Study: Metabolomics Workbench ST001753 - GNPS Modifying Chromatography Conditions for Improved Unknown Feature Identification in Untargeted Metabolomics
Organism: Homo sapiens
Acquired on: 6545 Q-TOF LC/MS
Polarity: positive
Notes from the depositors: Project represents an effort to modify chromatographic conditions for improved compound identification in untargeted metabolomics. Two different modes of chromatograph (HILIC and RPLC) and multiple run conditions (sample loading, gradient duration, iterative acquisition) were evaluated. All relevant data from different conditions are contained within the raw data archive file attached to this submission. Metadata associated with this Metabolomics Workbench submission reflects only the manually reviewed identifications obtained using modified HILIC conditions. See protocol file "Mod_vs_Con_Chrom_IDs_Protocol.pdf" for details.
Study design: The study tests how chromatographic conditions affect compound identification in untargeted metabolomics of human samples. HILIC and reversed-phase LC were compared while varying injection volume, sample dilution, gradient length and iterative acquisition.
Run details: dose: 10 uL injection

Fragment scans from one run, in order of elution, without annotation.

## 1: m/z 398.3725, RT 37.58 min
45.045	999
72.090	366
83.084	182
97.066	278
100.115	209
141.092	111
173.095	409
191.019	70
226.214	340
323.798	49
329.244	204
353.046	73
381.187	141

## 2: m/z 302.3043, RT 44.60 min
45.044	113
70.063	77
84.960	90
95.059	97
112.100	267
113.986	138
121.076	180
143.002	103
154.019	91
168.034	543
169.012	81
183.991	101
185.036	83
199.019	252
212.028	126
216.135	137
261.029	80
302.307	999

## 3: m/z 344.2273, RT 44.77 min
45.034	659
45.043	524
89.060	999
112.098	54
133.085	489
163.146	111
177.114	95
195.001	257
210.020	155
210.183	53
213.046	49
227.206	202
238.181	129
240.233	68
241.036	114
255.200	71
264.149	101
344.222	75

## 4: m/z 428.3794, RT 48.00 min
59.060	999
101.058	129
133.096	86
178.063	297
207.050	440
309.272	406
346.065	141
350.268	61
375.258	505
382.969	225
402.343	71

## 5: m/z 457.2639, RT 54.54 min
45.044	409
59.059	527
74.095	631
100.113	231
122.084	135
123.039	382
133.086	583
205.020	999
299.937	125
308.865	323
367.986	991
370.979	182
383.202	300
383.868	666
397.878	153
398.878	901
414.798	337
439.895	299

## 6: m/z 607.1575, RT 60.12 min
255.046	74
293.098	121
315.067	999
316.069	129

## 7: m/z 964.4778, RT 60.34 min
315.933	82
380.995	33
455.246	29
462.315	57
539.198	17
672.062	19
672.133	26
673.062	79
673.115	64
747.378	21
764.373	39
775.365	72
847.402	24
879.502	14
942.459	31
955.466	15
958.445	29
964.478	999

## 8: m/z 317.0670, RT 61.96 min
74.060	356
123.077	189
138.049	323
155.048	189
167.091	444
182.040	182
184.044	362
208.139	275
211.044	298
211.077	284
213.046	999
229.084	178
243.050	638
258.074	622
271.046	926
271.062	885
281.035	312
299.049	582

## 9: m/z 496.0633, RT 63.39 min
88.040	58
132.066	250
133.085	77
160.060	970
161.063	54
247.088	78
283.174	75
293.098	999
294.097	100
296.199	42
413.789	60
423.428	33

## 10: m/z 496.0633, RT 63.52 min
111.042	57
132.064	83
137.057	108
160.061	999
161.061	54
247.085	32
264.201	110
283.171	109
287.053	38
293.045	135
293.098	856
294.100	63
350.012	44
452.942	33
454.941	185

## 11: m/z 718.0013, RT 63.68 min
87.043	11
477.951	19
486.731	25
718.005	999

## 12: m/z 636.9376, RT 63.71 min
59.060	89
59.084	8
104.053	7
151.178	65
159.026	26
218.087	49
458.454	87
458.523	6
549.348	15
553.753	75
581.244	48
613.934	21
632.571	36
632.822	23
633.396	16
636.937	999

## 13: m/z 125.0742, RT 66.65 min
42.035	999
42.056	54
43.017	46
55.053	397
69.043	276
83.059	53
84.045	617
91.053	182
108.061	229
125.071	492

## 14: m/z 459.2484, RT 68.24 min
45.046	999
74.097	153
115.074	100
119.084	161
226.836	61
228.155	65
251.145	53
268.812	90
320.863	35
366.335	33
387.111	105
390.853	64
443.180	42

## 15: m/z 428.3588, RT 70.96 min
45.046	431
59.060	999
81.032	318
123.077	190
310.278	440
325.332	245
337.334	56
351.962	50

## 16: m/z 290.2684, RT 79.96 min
86.057	34
136.109	87
232.141	176
242.245	999
243.245	158
262.162	109
290.268	356

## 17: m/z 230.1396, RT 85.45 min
58.064	175
71.087	259
124.088	304
148.079	25
149.080	204
213.112	129
230.139	999

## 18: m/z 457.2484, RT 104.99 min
43.017	53
45.045	388
109.021	55
119.084	502
137.097	403
181.083	938
181.155	668
207.100	148
210.082	756
227.098	387
278.222	559
304.262	999
304.314	60
325.160	130
329.157	70
457.244	324

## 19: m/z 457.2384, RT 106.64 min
45.045	220
55.053	298
89.061	992
95.082	96
99.043	999
111.043	386
113.058	741
113.094	36
133.088	203
155.070	461
197.073	426
242.199	772
251.078	85
268.129	180
291.232	461
457.234	356

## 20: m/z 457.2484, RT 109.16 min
45.045	999
45.071	50
89.060	375
95.048	324
100.113	655
119.084	477
123.043	58
126.090	224
130.155	280
256.123	211
267.174	155
295.187	451
325.164	227
328.220	217
332.942	97
379.212	328
441.213	171
444.844	93

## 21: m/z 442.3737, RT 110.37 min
45.043	457
57.068	254
59.061	999
74.095	582
133.084	210
169.081	31
197.077	280
237.126	207
336.855	42
359.121	53
382.063	494
382.138	32
384.962	44
414.466	120

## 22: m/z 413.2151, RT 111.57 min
45.046	155
46.035	89
58.042	175
59.061	999
139.113	238
181.111	95
240.161	61
413.214	174

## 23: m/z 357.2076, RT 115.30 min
40.962	207
59.060	999
59.082	53
59.951	40
191.105	49
243.091	80
276.272	195
277.216	77
283.172	115
314.340	312
338.018	66

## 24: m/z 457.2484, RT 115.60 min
45.045	162
59.059	999
137.094	326
159.113	386
429.653	34

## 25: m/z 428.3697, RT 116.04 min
45.045	999
59.061	988
95.086	135
123.042	86
147.100	198
192.185	141
219.166	274
291.172	60
428.371	103

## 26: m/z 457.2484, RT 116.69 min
59.060	999
133.088	258
143.068	249
181.083	460
219.170	117
323.946	42
341.158	31
363.041	109
377.278	62
413.309	71
